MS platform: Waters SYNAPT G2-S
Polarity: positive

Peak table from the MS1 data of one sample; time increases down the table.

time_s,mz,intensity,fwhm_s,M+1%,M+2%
1294,360.358,4.3e2,2,-,-
1294,516.425,2.5e2,5,-,-
1294,328.254,2.5e2,6,-,-
1296,506.376,2.4e2,5,-,-
1296,516.417,4.0e2,2,-,-
1296,205.084,3.7e2,3,-,-
1296,474.306,2.8e2,6,-,-
1296,235.167,2.8e2,4,-,-
1296,241.178,3.7e2,4,-,-
1296,509.317,3.4e2,1,-,-
1296,400.250,3.4e2,3,-,-
1296,607.389,2.8e2,4,47,-
1296,317.112,2.5e2,5,-,-
1297,185.115,2.6e2,5,-,-
1297,443.289,3.9e2,4,-,-
1297,326.376,3.5e2,6,-,-
1298,365.134,4.4e2,2,31,-
1298,337.233,4.4e2,6,-,-
1298,326.372,2.1e2,3,-,-
1298,685.426,3.0e2,8,-,-
1298,171.147,2.3e2,6,-,-
1298,563.246,2.2e2,1,-,-
1298,163.073,4.6e2,1,-,-
1299,595.313,5.1e2,7,-,-
1299,241.176,2.8e2,3,-,-
1299,600.479,2.5e2,2,-,-
1299,315.249,3.2e2,4,-,-
1299,325.209,2.6e2,2,-,-
1299,625.355,2.2e2,1,-,-
1299,686.434,2.2e2,3,-,-
1299,139.987,3.4e2,7,-,-
1300,341.088,3.2e2,1,-,-
1300,205.082,3.5e2,2,-,-
1300,430.387,3.3e2,1,-,-
1300,98.961,4.0e2,9,-,-
1300,439.198,3.7e2,1,-,-
1300,443.288,3.5e2,1,-,-
1300,495.260,3.9e2,3,-,-
1300,444.398,4.6e2,4,-,-
1301,269.097,3.6e2,5,-,-
1301,595.309,5.1e2,5,-,-
1301,444.404,3.4e2,2,-,-
1301,270.275,3.1e2,1,-,-
1301,121.027,3.1e2,2,-,-
1301,608.382,2.4e2,2,-,-
1301,493.345,3.6e2,2,45,-
1302,341.091,3.0e2,3,-,-
1302,205.086,2.5e2,2,-,-
1302,355.281,3.0e2,3,-,-
1302,603.314,2.9e2,2,-,-
1302,570.464,2.9e2,3,-,-
1302,710.206,2.5e2,1,-,-
1303,163.074,2.6e2,3,-,-
1303,685.428,2.6e2,3,-,-
1303,279.090,5.1e2,11,-,-
1303,513.363,2.8e2,2,-,-
1303,325.209,2.9e2,3,-,-
1304,473.389,2.2e2,2,-,-
1304,603.316,2.7e2,3,-,-
1304,399.250,2.4e2,1,-,-
1304,360.357,4.1e2,1,-,-
1304,489.388,3.0e2,2,-,-
1305,552.322,2.7e2,2,-,-
1306,395.203,4.0e2,1,-,-
1306,495.259,5.1e2,2,-,-
1306,351.096,4.2e2,2,-,-
1306,489.399,2.6e2,1,-,-
1307,484.249,2.7e2,10,-,-
1307,685.426,2.9e2,2,62,-
1307,361.236,2.5e2,7,-,-
1307,595.315,4.3e2,3,-,-
1307,479.190,2.1e2,7,-,-
1308,516.416,3.4e2,4,-,-
1308,127.110,2.1e2,2,-,-
1308,542.268,3.4e2,5,-,-
1308,443.288,2.9e2,6,-,-
1308,611.341,2.3e2,4,-,-
1310,665.454,4.4e2,4,-,-
1310,685.427,4.0e2,5,-,-
1310,495.265,3.3e2,4,-,-
1310,701.401,3.0e2,3,-,-
1310,383.219,4.7e2,7,22,-
1310,561.309,3.6e2,4,52,-
1310,523.249,3.4e2,3,-,-
1311,136.060,3.3e2,7,-,-
1311,284.292,3.7e2,2,-,-
1311,269.096,2.8e2,5,-,-
1311,494.342,2.5e2,1,-,-
1311,333.332,2.2e2,4,-,-
1311,325.208,2.2e2,3,-,-
1311,355.280,2.7e2,5,-,-
1311,523.254,4.5e2,4,-,-
1311,686.426,2.3e2,4,-,-
1311,301.136,2.3e2,6,-,-
1312,603.319,2.9e2,3,-,-
1312,680.469,2.6e2,8,-,-
1312,365.131,2.5e2,6,-,-
1312,329.211,2.2e2,2,-,-
1312,133.929,2.2e2,3,-,-
1312,325.210,2.1e2,2,-,-
1313,284.289,4.4e2,3,-,-
1313,746.512,3.3e2,3,72,-
1313,118.065,3.8e2,1,-,-
1313,608.379,3.1e2,2,-,-
1313,295.185,3.0e2,3,-,-
1313,335.124,2.4e2,5,-,-
1313,159.116,2.1e2,3,-,-
1313,516.414,2.6e2,2,-,-
1313,746.518,5.1e2,1,-,-
1314,665.458,4.5e2,3,21,-
1314,279.229,2.3e2,3,-,-
1314,506.379,2.2e2,1,-,-
1314,473.392,3.5e2,2,-,-
1314,603.313,4.7e2,1,-,-
1314,502.341,3.7e2,1,58,-
1314,283.262,2.3e2,2,-,-
1315,269.095,2.4e2,1,-,-
1315,524.855,2.2e2,3,-,-
1315,667.553,3.9e2,5,-,-
1315,572.484,2.6e2,2,-,-
1315,355.277,2.5e2,4,-,-
1315,603.319,4.5e2,1,-,-
1315,551.327,2.5e2,4,-,-
1316,595.306,5.1e2,5,-,-
1316,509.325,3.0e2,1,-,-
1316,133.062,2.3e2,5,-,-
1316,668.555,3.1e2,2,-,-
1316,283.260,2.8e2,2,-,-
1317,383.136,2.5e2,7,-,-
1317,584.481,3.9e2,4,43,-
1318,395.201,2.7e2,2,-,-
1318,615.441,5.1e2,2,-,-
1318,604.375,2.6e2,4,57,-
1318,527.382,2.8e2,1,-,-
1318,373.307,2.5e2,11,-,-
1318,279.090,5.0e2,5,-,-
1318,575.094,2.7e2,1,-,-
1319,329.257,2.4e2,3,-,-
1319,720.293,5.1e2,6,46,-
1319,680.466,3.5e2,2,-,-
1319,332.330,4.9e2,3,-,-
1319,439.198,4.6e2,9,-,-
1319,356.283,2.7e2,3,-,-
1319,363.306,2.4e2,2,-,-
1319,551.288,2.1e2,2,-,-
1319,681.477,2.4e2,2,-,-
1320,544.448,2.5e2,2,-,-
1320,283.282,2.2e2,4,-,-
1320,127.110,3.4e2,3,-,-
1320,263.233,3.1e2,1,-,-
1320,360.356,2.4e2,2,-,-
1320,573.484,2.3e2,4,-,-
1320,397.374,3.8e2,2,-,-
1320,399.246,3.0e2,2,-,-
1320,542.266,2.5e2,2,-,-
1320,509.363,2.5e2,2,-,-
1321,473.390,3.3e2,2,-,-
1321,621.325,2.2e2,9,-,-
1321,337.164,3.9e2,5,-,-
1321,350.300,3.8e2,2,-,-
1321,577.435,2.7e2,2,-,-
1321,736.530,2.2e2,2,-,-
1321,171.148,2.7e2,2,-,-
1321,588.367,2.6e2,5,-,-
1321,383.135,2.7e2,2,-,-
1321,608.381,2.5e2,6,-,-
1321,666.461,2.2e2,2,-,-
1322,541.268,4.5e2,5,-,-
1322,325.209,4.1e2,6,-,-
1322,596.316,2.7e2,9,56,-
1322,577.441,2.6e2,4,-,-
1322,854.567,2.5e2,3,-,-
1322,263.235,2.4e2,5,-,-
1322,535.247,2.1e2,5,-,-
1322,658.468,3.5e2,3,44,-
1322,285.292,2.8e2,1,-,-
1322,443.293,2.8e2,4,-,-
1322,438.336,3.1e2,3,-,-
1322,279.229,3.1e2,6,-,-
1322,443.290,2.6e2,8,-,-
1322,554.457,2.4e2,7,-,-
1322,810.549,2.4e2,4,-,-
1322,537.347,2.3e2,6,-,-
1324,369.119,4.9e2,5,-,-
1324,98.961,3.3e2,10,-,-
1324,151.095,2.5e2,7,-,-
1324,95.085,2.5e2,4,-,-
1324,484.249,2.3e2,8,-,-
1324,495.348,2.3e2,5,-,-
1324,136.061,5.0e2,5,-,-
1324,526.393,3.5e2,3,-,-
1324,648.182,2.3e2,2,-,-
1325,149.021,3.8e2,4,-,-
1325,573.486,2.7e2,12,-,-
1325,270.276,2.4e2,8,-,-
1325,386.398,2.4e2,3,-,-
1325,455.338,2.3e2,6,-,-
1325,766.526,2.2e2,4,-,-
1325,510.322,4.0e2,7,-,-
1325,311.200,4.5e2,5,-,-
1325,681.472,2.7e2,8,-,-
1325,510.435,2.4e2,2,-,-
1326,603.308,4.7e2,7,-,-
1326,722.491,3.3e2,4,-,-
1326,701.395,3.0e2,7,-,-
1326,81.071,2.3e2,1,-,-
1326,281.245,2.3e2,7,-,-
1326,240.229,2.1e2,9,-,-
1326,544.450,2.1e2,9,-,-
1326,495.254,3.9e2,4,-,-
1326,395.201,3.7e2,2,-,-
1326,678.466,3.6e2,2,57,-
1326,383.310,3.5e2,8,-,-
1326,598.081,3.4e2,4,-,-
1326,269.246,2.8e2,2,-,-
1326,383.327,4.0e2,7,33,-
1326,490.395,2.7e2,8,-,-
1326,145.100,2.2e2,3,-,-
1326,173.130,2.1e2,6,-,-
1327,441.292,2.7e2,6,-,-
1327,478.187,3.9e2,1,-,-
1327,149.022,3.0e2,3,-,-
1328,313.208,4.0e2,2,-,-
1328,251.044,3.2e2,3,-,-
1328,537.352,2.8e2,2,-,-
1328,265.251,2.4e2,4,-,-
1328,235.166,2.2e2,3,-,-
1328,497.332,2.2e2,3,-,-
1328,604.317,4.9e2,2,-,-
1328,678.473,4.0e2,2,-,-
1328,479.187,2.7e2,1,-,-
1328,572.490,2.4e2,1,-,-
1328,594.130,3.6e2,3,-,-
1328,201.162,2.4e2,1,-,-
1328,263.234,2.1e2,4,-,-
1328,283.260,3.1e2,2,-,-
1329,473.389,3.5e2,4,-,-
1329,596.312,2.8e2,12,-,-
1329,552.629,2.1e2,12,-,-
1329,291.226,3.3e2,2,-,-
1329,333.329,2.6e2,5,-,-
1329,149.131,2.3e2,12,-,-
1329,439.203,2.2e2,1,-,-
1329,591.423,2.2e2,2,-,-
1329,269.245,3.4e2,5,-,-
1329,291.229,3.4e2,4,-,-
1329,681.472,2.5e2,1,-,-
1329,642.333,2.4e2,2,-,-
1330,595.317,3.2e2,2,-,-
1330,666.453,2.4e2,2,-,-
1330,353.261,2.4e2,2,-,-
1330,360.358,2.3e2,6,-,-
1330,335.120,3.1e2,2,-,-
1330,439.198,4.5e2,4,-,-
1330,569.297,3.6e2,2,-,-
1330,897.449,3.1e2,2,-,-
1330,521.375,4.8e2,4,-,-
1330,680.465,3.1e2,2,-,-
1330,383.138,2.9e2,3,-,-
1331,443.258,4.0e2,6,-,-
1331,526.393,2.8e2,2,-,-
1331,383.314,2.8e2,2,-,-
1331,135.115,2.4e2,2,-,-
1331,804.596,2.4e2,3,-,-
1331,608.394,3.5e2,2,-,-
1331,947.736,3.5e2,2,-,-
1331,570.415,2.7e2,2,-,-
1331,701.407,4.6e2,2,-,-
1332,441.319,3.3e2,1,39,-
1332,986.996,2.3e2,3,-,-
1332,91.054,2.3e2,3,-,-
1332,341.089,5.1e2,3,-,-
1332,897.464,4.4e2,1,-,-
1332,551.285,2.4e2,4,-,-
1332,511.330,2.4e2,2,-,-
1332,604.325,2.3e2,2,-,-
1332,593.128,3.0e2,3,-,-
1332,133.063,3.0e2,13,-,-
1332,645.322,2.5e2,2,-,-
1332,175.146,2.4e2,10,-,-
1332,521.379,3.7e2,2,-,-
1332,139.987,3.4e2,5,-,-
1332,395.199,2.7e2,2,-,-
1332,605.322,2.5e2,1,-,-
1333,441.315,4.2e2,4,-,-
1333,411.263,2.9e2,1,-,-
1333,708.504,2.3e2,8,-,-
1333,365.132,2.3e2,6,-,-
1333,946.731,4.3e2,3,-,-
1333,722.494,2.7e2,1,-,-
1333,661.403,2.6e2,4,-,-
1333,321.237,2.6e2,9,-,-
1333,163.074,2.4e2,5,-,-
1333,634.448,2.4e2,6,-,-
1333,485.338,2.1e2,3,-,-
1333,946.744,2.7e2,1,-,-
1333,109.100,2.7e2,1,-,-
1333,325.270,2.6e2,2,-,-
1333,625.299,2.5e2,3,-,-
1333,681.479,2.5e2,2,-,-
1333,121.064,2.5e2,6,-,-
1333,240.230,2.1e2,2,-,-
1333,183.100,3.9e2,4,-,-
1333,427.387,3.0e2,1,-,-
1334,458.342,5.1e2,4,-,-
1334,227.125,3.9e2,6,-,-
1334,639.394,2.6e2,1,-,-
1334,521.372,3.7e2,2,-,-
1334,291.229,3.0e2,3,-,-
1334,639.890,3.5e2,3,-,-
1334,405.353,2.4e2,4,-,-
1334,271.150,2.8e2,6,-,-
1334,145.099,2.2e2,7,-,-
1334,680.475,4.5e2,5,-,-
1334,686.432,4.1e2,6,-,-
1334,693.569,3.4e2,4,-,-
1334,306.270,2.7e2,3,-,-
1334,625.357,2.6e2,5,-,-
1334,187.145,2.5e2,6,-,-
1335,608.387,4.4e2,14,-,-
1335,356.283,2.9e2,4,-,-
1335,195.121,2.1e2,3,-,-
1335,325.210,4.0e2,4,-,-
1335,760.567,3.2e2,4,39,-
1335,736.535,2.5e2,8,-,-
1335,399.248,2.2e2,5,-,-
1335,383.137,4.8e2,4,-,-
1335,167.992,2.8e2,4,-,-
1336,117.069,4.8e2,4,-,-
1336,617.379,4.1e2,1,-,-
1336,373.304,4.0e2,4,-,-
1336,517.428,3.4e2,1,-,-
1336,165.089,2.6e2,8,-,-
1336,283.260,2.3e2,6,-,-
1336,608.381,5.0e2,2,-,-
1336,161.095,4.2e2,2,-,-
1336,159.115,2.4e2,3,-,-
1336,313.215,3.4e2,4,-,-
1336,541.268,2.6e2,4,-,-
1336,251.044,2.3e2,5,-,-
1336,269.245,2.2e2,5,-,-
1336,467.535,2.2e2,3,-,-
1336,315.168,2.2e2,4,-,-
1336,313.271,2.1e2,3,-,-
1338,355.277,4.2e2,5,-,-
1338,249.182,2.7e2,4,-,-
1338,575.101,4.1e2,3,55,-
1339,576.103,2.5e2,5,-,-
1339,467.530,3.7e2,3,-,-
1339,595.363,3.6e2,2,76,-
1339,573.402,3.2e2,3,-,-
1339,573.352,3.1e2,3,-,-
1339,645.329,2.6e2,6,-,-
1339,544.454,2.2e2,6,-,-
1339,604.320,4.0e2,5,-,-
1339,716.544,3.6e2,4,59,-
1339,458.468,2.8e2,3,-,-
1339,399.245,2.2e2,1,-,-
1339,489.296,2.3e2,1,-,-
1339,551.289,2.3e2,4,-,-
1339,263.233,2.2e2,6,-,-
1339,680.468,4.6e2,4,-,-
1339,551.840,3.0e2,2,-,-
1339,118.064,2.5e2,11,-,-
1340,356.300,3.0e2,7,-,-
1340,496.264,2.8e2,6,-,-
1340,524.256,4.0e2,2,-,-
1340,552.626,2.5e2,8,-,-
1340,577.431,2.4e2,2,-,-
1340,551.341,3.3e2,5,-,-
1341,529.325,3.0e2,3,-,-
1341,573.849,2.9e2,2,-,-
1341,516.422,4.8e2,3,-,-
1341,537.347,2.9e2,1,48,-
1341,664.501,2.9e2,9,80,-
1341,666.456,2.6e2,7,-,-
1341,509.325,2.3e2,2,-,-
1341,493.339,2.6e2,2,-,-
1341,441.182,2.6e2,2,-,-
1341,310.306,2.1e2,4,-,-
1342,396.293,4.4e2,2,-,-
1342,255.209,2.7e2,3,-,-
1342,685.435,4.7e2,2,-,-
1342,309.202,4.2e2,3,-,-
1342,608.391,3.7e2,1,62,-
1342,124.086,3.3e2,4,-,-
1342,604.322,2.9e2,6,-,-
1342,383.317,2.3e2,2,-,-
1343,672.517,4.1e2,4,-,-
1343,489.392,3.1e2,3,-,-
1343,604.316,4.8e2,3,-,-
1343,529.377,2.4e2,3,72,-
1344,163.146,3.3e2,6,-,-
1344,680.466,2.6e2,3,-,-
1344,309.199,5.0e2,3,-,-
1344,576.098,2.6e2,2,-,-
1344,529.327,2.4e2,3,-,-
1344,507.364,2.3e2,6,-,-
1344,665.456,4.4e2,3,-,-
1344,391.336,2.4e2,5,-,-
